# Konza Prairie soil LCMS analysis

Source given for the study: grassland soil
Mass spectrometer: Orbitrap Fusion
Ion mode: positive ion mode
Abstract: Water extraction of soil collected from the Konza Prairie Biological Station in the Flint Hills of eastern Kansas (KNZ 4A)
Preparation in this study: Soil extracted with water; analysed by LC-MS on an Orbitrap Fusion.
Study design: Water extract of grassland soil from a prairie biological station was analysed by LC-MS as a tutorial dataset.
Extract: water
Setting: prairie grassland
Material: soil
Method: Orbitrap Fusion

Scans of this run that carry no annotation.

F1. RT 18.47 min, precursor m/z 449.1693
strong (>30%): 144.8988 127.0732 84.9603 320.7874 145.9986
medium (5-30%): 86.0108 98.9721 90.9919 207.9831 341.2946 382.8999 128.0535 208.9914 163.9094

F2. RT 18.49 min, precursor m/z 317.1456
strong (>30%): 130.0655 83.9497 146.9631
medium (5-30%): 142.9335 241.0161 171.0428 128.9944 100.9930 126.0092
weak (<5%): 83.0153 59.9342 174.1960 154.0439 257.0207

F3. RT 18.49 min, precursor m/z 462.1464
strong (>30%): 358.8535 340.9660
medium (5-30%): 149.0101 166.8908 90.9229 72.9646 224.9341 223.0267 325.0568
weak (<5%): 342.8676 361.2919 373.1223 418.1437 244.2012

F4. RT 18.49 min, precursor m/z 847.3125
strong (>30%): 144.9026 84.9305 126.9057
medium (5-30%): 162.8671 145.9323 96.9695 151.0162 128.0208
weak (<5%): 110.0624 503.1963

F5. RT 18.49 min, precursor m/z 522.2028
strong (>30%): 144.9416 126.8896 84.9467
medium (5-30%): 162.9249 90.9571 96.9470 418.9512 487.2407 364.9158 61.0009 80.9471 275.1067 387.4726
weak (<5%): 346.1387

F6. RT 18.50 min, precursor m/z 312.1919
strong (>30%): 213.0826 69.9811
medium (5-30%): 169.0196 115.9353 197.2503 71.9602 97.9501
weak (<5%): 208.9770 74.0959 152.9742 215.1548 94.8739 253.0273 293.9333

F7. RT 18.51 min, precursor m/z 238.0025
strong (>30%): 192.0855 206.1098 151.8934 138.0244 178.0814 219.9362
medium (5-30%): 198.0656 115.0168 173.9319 224.0179 153.9152 215.8465 80.9322 105.0228

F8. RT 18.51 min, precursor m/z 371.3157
strong (>30%): 129.0455 110.8856 100.8878 146.9194 284.9829
medium (5-30%): 71.0007 255.9687 309.2751 133.9711 178.8783 155.1450 308.0583 299.1515 318.9517

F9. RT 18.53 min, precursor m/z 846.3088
strong (>30%): 144.9869 84.8660 126.8637
medium (5-30%): 96.9395 162.9354 108.9311 367.1315
weak (<5%): 180.8646 91.0547 240.9120 463.9852 61.0626 604.5464 83.0812

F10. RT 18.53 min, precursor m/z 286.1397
strong (>30%): 111.9801 69.9361
medium (5-30%): 139.9730
weak (<5%): 116.0534 142.9980 157.0132 244.0547 88.0496 138.8526 146.9196 240.0606

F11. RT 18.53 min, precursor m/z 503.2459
strong (>30%): 375.1685 228.9938
medium (5-30%): 357.0933 458.1855 100.0073 486.1922 329.1109 344.9418 298.1473
weak (<5%): 297.0986 260.9417 444.1226 258.2268 365.8373

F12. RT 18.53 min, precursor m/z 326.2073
strong (>30%): 213.0044 69.9152
medium (5-30%): 183.0446 116.0098 86.0647
weak (<5%): 211.1228 100.0319 125.9967 290.9591 294.2304 308.9297 222.1463 98.0571 224.2390

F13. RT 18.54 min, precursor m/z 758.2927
strong (>30%): 144.9696 162.8541 84.8743 96.9508 127.0466
medium (5-30%): 91.0479 144.1493 92.9256 98.8738 254.9821 200.8208 339.7923 298.7380 354.8318

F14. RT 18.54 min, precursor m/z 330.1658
strong (>30%): 187.1187 115.9357
medium (5-30%): 90.9830 225.0540 69.9723 148.9442 71.9305 95.0137 127.0305 142.0686 223.0629 169.0073 227.0638 169.9789

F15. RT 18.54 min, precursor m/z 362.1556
strong (>30%): 187.0715 183.0123 201.0340 133.9614
medium (5-30%): 72.0055 69.9883 185.0326 284.9985 86.1051 83.9705 233.0972 326.8958 212.8980 147.8787

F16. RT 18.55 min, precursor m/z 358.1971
strong (>30%): 180.9887 69.9147 209.0524 229.1091 86.0306
medium (5-30%): 132.0623 197.1508 83.9730 198.0023 255.0415 199.0047 183.1992 210.0418 158.9793

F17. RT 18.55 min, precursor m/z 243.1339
strong (>30%): 85.9587 84.0213
medium (5-30%): 98.0025 132.1089 110.0422 140.8639 197.0453 152.0275 95.0156 106.9320 109.1002 137.0171
weak (<5%): 165.1101 147.0638

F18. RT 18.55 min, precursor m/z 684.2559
strong (>30%): 144.8439 85.0143 126.9479
medium (5-30%): 163.1575 358.9734 225.0704 90.9395 314.2508 115.8508 309.7980 355.0729 401.2553 456.7789
weak (<5%): 221.0714

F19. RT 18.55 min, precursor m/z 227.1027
strong (>30%): 83.9672 116.0807 69.9666 195.0054
medium (5-30%): 108.9194 123.0528 181.0479 107.0569 121.0700 164.9553 162.9282 149.0114 84.9929 135.0625

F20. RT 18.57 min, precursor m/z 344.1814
strong (>30%): 116.0256 201.0365 69.9033 183.1036 229.0574 184.9706
medium (5-30%): 309.0286 71.8957 327.0701 86.0254 239.1476 240.1613 310.0937 230.2436

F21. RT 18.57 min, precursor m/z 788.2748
strong (>30%): 369.9996 397.9641 455.0446
medium (5-30%): 410.1094 339.9809 351.9721 294.0001 392.0569 279.0741 346.0215 427.0089 367.2054 397.0832 350.1077

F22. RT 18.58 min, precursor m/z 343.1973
strong (>30%): 309.1180 239.0678 229.1607 69.9442 267.0608
medium (5-30%): 86.0696 194.9513 183.0653 105.0043 266.0870 308.1337 263.0935 177.9637 87.0728

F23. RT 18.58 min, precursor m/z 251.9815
strong (>30%): 135.8977 197.7701
medium (5-30%): 179.9428 223.7576 215.9308 191.9034 242.0095 174.9466 234.0667 210.2119 211.9407 131.0616 110.9112 206.0016

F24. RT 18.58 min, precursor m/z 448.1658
strong (>30%): 144.9534 126.9657 98.9973 208.9835
medium (5-30%): 148.8568 189.9715 245.8767 308.6884 304.0922 151.9624 90.8769 97.0189 141.9626 276.2454

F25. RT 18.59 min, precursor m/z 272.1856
strong (>30%): 57.9025 123.0619 135.0651 180.9859 81.0461 120.9846
medium (5-30%): 56.9385 140.0995 219.1097 97.0206 109.0083 107.0601 139.0496 149.0581

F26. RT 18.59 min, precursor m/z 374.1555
strong (>30%): 180.9991 208.9107
medium (5-30%): 147.9404 140.9579 102.0604 84.0235 116.0571 245.1196 129.9561 230.8951 126.9720 199.0053 96.9165 213.0176

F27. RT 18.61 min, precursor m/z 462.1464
strong (>30%): 358.8594 340.9445
medium (5-30%): 148.9845 90.9531 166.8196 225.0118 325.0125
weak (<5%): 223.0606 429.1479 359.6758 84.9705 361.3450 342.8687 360.7343

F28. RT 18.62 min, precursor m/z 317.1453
strong (>30%): 130.0117 83.9820 147.0960 143.0398
medium (5-30%): 170.9898 128.9555 241.0821 101.0199 100.0826 223.0345 299.9675 282.1060 125.9130 162.8922

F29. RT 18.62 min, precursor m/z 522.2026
strong (>30%): 144.9989 162.9584 127.0448
medium (5-30%): 97.0213 90.9393 418.8746 60.9141
weak (<5%): 310.3366 321.1379 197.0660 311.1940 270.8823 146.8692 354.9749

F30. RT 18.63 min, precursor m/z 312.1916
strong (>30%): 213.0186 70.0295
medium (5-30%): 115.9230 169.1210 72.0033 197.0762 209.1101
weak (<5%): 74.0089 98.0070 158.7980 94.9525 191.9820 163.0367 85.1110

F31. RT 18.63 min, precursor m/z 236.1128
strong (>30%): 159.0345 117.0175
medium (5-30%): 56.9010 220.9661 161.0847 218.1574 100.9657 203.9435 176.9925 201.1722 106.9973 87.0039 85.0118 143.9449

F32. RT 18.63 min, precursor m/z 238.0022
strong (>30%): 197.9943 192.1636 220.1985 140.0515 180.0723 152.0854 164.1184 174.9667 118.1232
medium (5-30%): 59.0163 152.9227 178.0835 173.9745 137.9214

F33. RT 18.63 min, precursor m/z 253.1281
strong (>30%): 102.9505 88.9415 86.9199
medium (5-30%): 140.9686 221.1551 133.0744 123.0373 136.9536 178.9615 196.9770 56.8924 207.0199 146.9881 72.9134

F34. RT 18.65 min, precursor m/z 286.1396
strong (>30%): 111.9472 69.9435
medium (5-30%): 140.0592 143.0537
weak (<5%): 116.0206 125.9406 157.0157 143.9556 226.0144 227.1534 167.0153 56.9237 95.0533

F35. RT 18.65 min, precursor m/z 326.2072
strong (>30%): 213.0792 69.9585
medium (5-30%): 183.1027 115.9769 86.0635
weak (<5%): 211.0735 97.9976 281.9640 125.1626 126.0032 309.0150 167.1177 231.0682 294.0319

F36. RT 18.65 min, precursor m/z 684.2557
strong (>30%): 144.9321 84.8863 126.9552
medium (5-30%): 162.8281 96.9481 90.9141 109.1258
weak (<5%): 348.7429 195.1454 144.1733 284.9204 247.3114 61.0078 424.7836

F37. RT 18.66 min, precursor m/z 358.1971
strong (>30%): 181.0678 209.0357 70.0291 229.1550 86.1044
medium (5-30%): 210.9888 199.0206 215.1651
weak (<5%): 258.9968 225.1169 102.0677 255.1729 181.9680 312.3089

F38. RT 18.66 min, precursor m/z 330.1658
strong (>30%): 187.0691 116.0240 90.9750
medium (5-30%): 225.0330 148.9621 69.9769 223.0524 95.0110 126.9886 142.0479 71.9809 168.9804 226.9064
weak (<5%): 215.1315

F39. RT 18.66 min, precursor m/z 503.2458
strong (>30%): 503.2516 375.1979
medium (5-30%): 229.1257 333.3530 357.1126 354.4036 169.8907 244.1433 309.8706 263.1247 341.9868 298.2595 295.0632 140.0672

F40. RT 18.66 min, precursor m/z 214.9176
strong (>30%): 136.9425 123.0056 99.0554 109.0467 94.9800 97.0158
medium (5-30%): 139.0563 104.9862 183.0190 150.8814 90.8866 141.0534 124.9165 84.9044

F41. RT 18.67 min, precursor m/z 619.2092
strong (>30%): 181.9244
medium (5-30%): 259.1090 200.0174 138.0398 141.0013 180.9133 240.9823 199.0470 301.0943 422.9333 123.0409 455.0585
weak (<5%): 136.8176 403.7421

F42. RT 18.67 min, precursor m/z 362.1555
strong (>30%): 187.0222 201.0888 183.0302
medium (5-30%): 72.0147 133.9081 184.9992 69.9836 86.0592 101.0682 327.1765 247.0059 169.0443 129.9845 155.1137

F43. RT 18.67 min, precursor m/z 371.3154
strong (>30%): 128.9459 100.9882 111.0477 146.9982
medium (5-30%): 284.9592 70.9409 152.9301 168.9675 142.9993 268.7475 176.7923 296.9462 210.0482 155.8593

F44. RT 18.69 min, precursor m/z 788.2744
strong (>30%): 398.0780 455.0501 370.0189 397.0695 427.0309
medium (5-30%): 368.0481 337.0375 380.0015 382.0587 352.1310 285.0481 267.0933 326.0729 338.0293

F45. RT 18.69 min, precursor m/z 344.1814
strong (>30%): 116.0301 201.0421 183.0944 69.9020
medium (5-30%): 185.0449 229.0429 72.0008 239.0212 327.0575 213.0076 309.0541 297.9633 101.9936 231.1105

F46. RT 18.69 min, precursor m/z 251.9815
strong (>30%): 135.8629 223.8689 197.8971 179.9453 215.8831
medium (5-30%): 103.9842 237.9705 241.9272 206.1224 234.0686 188.0416 117.0480 193.0230 149.8351

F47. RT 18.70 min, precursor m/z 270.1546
strong (>30%): 103.0093 88.9849 86.9600
medium (5-30%): 132.9753 223.8861 197.8130 130.9563 179.9638 121.0492 241.8963 215.9391 207.1877
weak (<5%): 235.0062 146.9066

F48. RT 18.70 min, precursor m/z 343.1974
strong (>30%): 239.0485 69.9274 309.2024 229.0876
medium (5-30%): 104.8689 267.2137 86.0160 115.8716 183.1652 163.0279 308.0565 181.9912 244.2124 262.9962

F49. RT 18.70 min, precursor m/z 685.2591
strong (>30%): 144.9558 84.9873 128.0165 126.9178
medium (5-30%): 145.9140 163.0348 163.9508 308.0054 85.9633 398.3987 360.1283 96.9798 290.1975 148.8697

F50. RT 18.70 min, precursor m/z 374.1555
strong (>30%): 181.0858 69.9260 209.0042 245.0801
medium (5-30%): 141.1092 148.0726 101.9589 231.0639 115.9781 129.9297 83.9910 127.0398 158.8978 234.7522

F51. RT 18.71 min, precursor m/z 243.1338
strong (>30%): 86.0674 136.9253 196.9429 110.0057 123.1050 109.0415 82.8851 98.9409 125.0744 97.9903
medium (5-30%): 165.1002 181.9306 179.9183 201.0639

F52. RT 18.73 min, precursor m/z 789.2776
strong (>30%): 398.0042 399.1350 409.0575 371.1521 343.7525 370.0643
medium (5-30%): 337.2162 269.0482 514.1503 420.1280 580.6078 223.0905 322.1186 364.0052

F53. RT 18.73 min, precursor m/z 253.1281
strong (>30%): 102.8927 89.0937 86.8723 140.9535
medium (5-30%): 179.0919 221.0856 132.9518 58.8883 206.8962 239.1243 130.9254 193.1322 197.0264 90.9236

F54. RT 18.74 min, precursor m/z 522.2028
strong (>30%): 144.8427 127.0730 84.9225 162.9116
medium (5-30%): 96.9696 91.0068 401.2128 109.0132
weak (<5%): 98.8859 310.2070 418.8893 365.0536 207.0606 60.9144

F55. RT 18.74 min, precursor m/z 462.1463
strong (>30%): 358.8742 341.0312
medium (5-30%): 148.9510 224.9268 90.9180 166.9413 325.0099 73.0009
weak (<5%): 141.0157 223.0850 285.0415 326.9642 126.9964 359.9366

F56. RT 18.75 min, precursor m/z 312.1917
strong (>30%): 213.0863
medium (5-30%): 169.0674 116.1029 197.0595 71.9655
weak (<5%): 97.9864 190.1743 145.0050 176.8053 251.9434 140.9246 280.2080 95.0955 206.0406

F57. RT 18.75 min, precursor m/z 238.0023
strong (>30%): 219.9946 173.9786 160.9094 179.9971 148.9707 192.2419 223.9402 56.8999 145.9354 181.0167 176.1819 138.9595 178.9115
medium (5-30%): 205.9895

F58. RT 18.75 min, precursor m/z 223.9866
strong (>30%): 93.0874 178.1251 165.2041 121.0457 164.0378 207.0926 149.9986 134.0783
medium (5-30%): 133.0106 138.0332 206.1323 192.1019 89.0451 128.8686

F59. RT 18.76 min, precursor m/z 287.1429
strong (>30%): 113.0230 111.8975 141.0059 70.0179
medium (5-30%): 144.0787 194.8980 140.0958 126.0445 70.9175 197.0369 97.0340 225.1183 114.9774 159.0509

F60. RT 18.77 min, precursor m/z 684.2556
strong (>30%): 145.0229 85.0374 127.0177
medium (5-30%): 96.9554 162.9079
weak (<5%): 271.0273 91.0123 325.2444 73.0999 60.9614 187.0794 68.9691 289.2141 232.9617

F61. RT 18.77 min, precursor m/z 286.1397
strong (>30%): 111.9682 69.9446
medium (5-30%): 140.0726 142.9429 126.0102
weak (<5%): 144.0506 115.9732 157.0370 167.0416 83.9158 83.0388 240.2144

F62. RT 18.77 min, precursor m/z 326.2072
strong (>30%): 212.9911
medium (5-30%): 183.0925 116.1094 86.0730 126.1470
weak (<5%): 211.0071 98.0052 167.1960 100.0378 294.0186 177.8761

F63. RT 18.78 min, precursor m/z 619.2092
strong (>30%): 181.9715
medium (5-30%): 137.9152 140.8145 259.0564 301.1273 240.9877 199.0222 200.0141 140.0330 122.8631 181.1239 95.8541
weak (<5%): 96.9563 164.0326

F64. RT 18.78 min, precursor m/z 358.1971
strong (>30%): 181.0889 69.9125 208.9964 86.0094
medium (5-30%): 229.0725 132.1233 255.0426 244.9307 314.0685 183.1147 211.2449 84.0947 254.1061 207.0890

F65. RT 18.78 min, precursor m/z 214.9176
strong (>30%): 123.1095 136.9420 109.0403
medium (5-30%): 121.0786 183.0572 105.0305 155.0181 94.9492 126.9230 90.9388 150.8751 116.0986 73.9659 85.0066

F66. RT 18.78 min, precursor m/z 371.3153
strong (>30%): 110.9333 101.0328 129.0619 285.0225 147.0436
medium (5-30%): 71.0881 56.9385 190.8412 311.1511 82.9559 246.9958 100.0387 192.9963 298.7281

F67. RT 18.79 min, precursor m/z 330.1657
strong (>30%): 187.1051 115.9759 90.9792 224.9621 148.8723
medium (5-30%): 69.8960 223.0090 141.9953 126.9371 94.9709 168.9668 71.9494 227.1502 133.0261

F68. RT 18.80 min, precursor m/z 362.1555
strong (>30%): 187.0551 183.0336 185.0341 201.0292 246.9771
medium (5-30%): 70.0015 71.9323 85.9215 133.9722 101.9173 199.0255 100.9318 166.9936 344.0498

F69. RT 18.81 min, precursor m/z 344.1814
strong (>30%): 201.0081 115.9497 182.9993 69.8829
medium (5-30%): 229.0387 185.0222 327.1179 237.0508 72.0285 102.1071 155.9682 184.0202 239.0326 138.0765

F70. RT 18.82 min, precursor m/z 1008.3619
strong (>30%): 145.0318 84.8887 126.9911
medium (5-30%): 144.1646 163.0276 186.0772 324.7451 351.0615 271.0282
weak (<5%): 83.8795

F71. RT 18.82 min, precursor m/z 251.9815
strong (>30%): 135.9116 197.8651 179.9284
medium (5-30%): 223.9819 220.1246 192.2055 134.9646 192.9340 216.1259 132.0900 104.0671 207.0319 205.9924 107.1272

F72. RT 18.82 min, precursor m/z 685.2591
strong (>30%): 144.8174 163.1024
medium (5-30%): 85.0106 128.0108 126.9814 145.9111 163.9585 99.0769 495.1070 359.9189 326.0973 85.9078 358.7779 378.9024

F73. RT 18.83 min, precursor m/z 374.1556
strong (>30%): 180.9046 140.9382 84.9422 115.9862 209.0542
medium (5-30%): 101.9850 144.9993 147.9611 245.1402 126.9616 159.0442 213.0078 231.0991 195.0624

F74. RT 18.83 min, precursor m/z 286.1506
strong (>30%): 111.9895 69.8999
medium (5-30%): 139.9623 143.0271 125.9621
weak (<5%): 144.0383 115.9603 157.0932 167.0394 147.0152

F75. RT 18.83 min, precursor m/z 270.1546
strong (>30%): 223.8577 102.9190 197.9100 179.8754 241.9296 88.9788
medium (5-30%): 86.8947 132.8312 215.8970 131.0595 121.0368 212.0382 197.2037 110.1381

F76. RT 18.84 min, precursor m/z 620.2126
strong (>30%): 181.9894 182.9613
medium (5-30%): 259.0636 200.9908 260.1788 138.0143 241.0723 200.0853 140.9868 302.1089 262.0746 301.2000 153.0883
weak (<5%): 141.9867

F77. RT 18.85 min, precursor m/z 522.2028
strong (>30%): 144.8788 84.8795 126.9324 162.9539
medium (5-30%): 90.9306 96.9766
weak (<5%): 102.8710 98.9476 108.9442 61.0224 289.1482 325.0367 132.9945 292.9252

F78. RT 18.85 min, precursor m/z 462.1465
strong (>30%): 358.8769 340.9390
medium (5-30%): 148.9462 90.9530 324.8766 140.8817 224.9625 166.9446 223.0497 72.9874 428.9047 361.7910 358.1176
weak (<5%): 359.7600

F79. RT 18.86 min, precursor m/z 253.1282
strong (>30%): 140.9605 103.0057 220.9828 197.1502 86.8978 122.8899 179.0450 235.1515 137.0559 175.0159 148.8157 193.0215
medium (5-30%): 82.9222 95.0390

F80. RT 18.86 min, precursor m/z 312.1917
strong (>30%): 213.0702 69.9455
medium (5-30%): 169.1558 116.0661 71.9383 209.1026 197.0965 206.0879
weak (<5%): 97.9659 144.0279 186.9155 190.1464 187.9489 125.9656

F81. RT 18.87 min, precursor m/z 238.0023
strong (>30%): 88.9522 132.9479 220.0089 191.9668
medium (5-30%): 161.0088 87.0182 177.9866 136.0882 146.0131 147.0010 203.0136 224.0411 197.8936 121.0984

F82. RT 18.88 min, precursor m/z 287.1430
strong (>30%): 113.0534 112.0488 69.9510 140.9715 140.0432
medium (5-30%): 70.9713 69.0054 142.9388 144.1012 194.9901 111.0363 241.0529 56.8997 212.9141

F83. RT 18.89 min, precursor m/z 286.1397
strong (>30%): 112.0704 69.9142
medium (5-30%): 139.9662 143.0163 125.9693
weak (<5%): 144.0199 116.0294 157.0379 86.1077 167.0361 83.9434 147.0387 98.0449

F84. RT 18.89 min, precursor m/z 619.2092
strong (>30%): 181.9606
medium (5-30%): 140.9717 259.0542 301.0141 137.8671 200.0364 199.0605 181.1473 139.9079 240.9910
weak (<5%): 122.9606 96.9072 111.0013 137.1254

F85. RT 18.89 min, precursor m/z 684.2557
strong (>30%): 144.9062 84.8799 126.9589
medium (5-30%): 162.9349 96.9820 358.8207
weak (<5%): 90.9137 325.0404 72.9258 288.9998 60.9257 109.0459 393.1163 425.1693

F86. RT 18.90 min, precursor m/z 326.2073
strong (>30%): 213.0534
medium (5-30%): 183.0983 115.9797 86.0528
weak (<5%): 211.0976 97.9639 126.0937 99.0690 129.1106 170.1416

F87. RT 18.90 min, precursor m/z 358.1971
strong (>30%): 180.9798 209.0705 229.0621
medium (5-30%): 132.0491 85.9790 224.9736 192.9716 199.0261 254.9561 84.0478 245.0961 215.0806 243.1086 322.3765

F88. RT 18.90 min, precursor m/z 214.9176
strong (>30%): 123.1220 96.9942 94.9234
medium (5-30%): 136.9989 104.9511 139.0069 82.9984 98.9898 121.0680 109.1424 147.1265 155.0443 110.9798 90.9261

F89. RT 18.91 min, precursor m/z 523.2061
strong (>30%): 144.9177 84.9779 145.9047 127.0094 162.9207 163.9967
medium (5-30%): 91.0051 127.9938 97.0917 85.9824 351.9241 146.8559 358.3555 327.8344

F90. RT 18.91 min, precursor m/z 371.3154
strong (>30%): 128.9416 110.9835 147.0212 101.0103
medium (5-30%): 210.0409 70.9594 325.0754 142.8859 56.8936 285.0272 275.9779 339.0302 168.0177 293.0582

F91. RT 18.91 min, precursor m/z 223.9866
strong (>30%): 93.0588 149.9970 120.9960 164.9314 177.9510 210.0646 206.9585 195.9932 87.9620 138.1161 78.9934 188.8717
medium (5-30%): 150.8596 167.8529
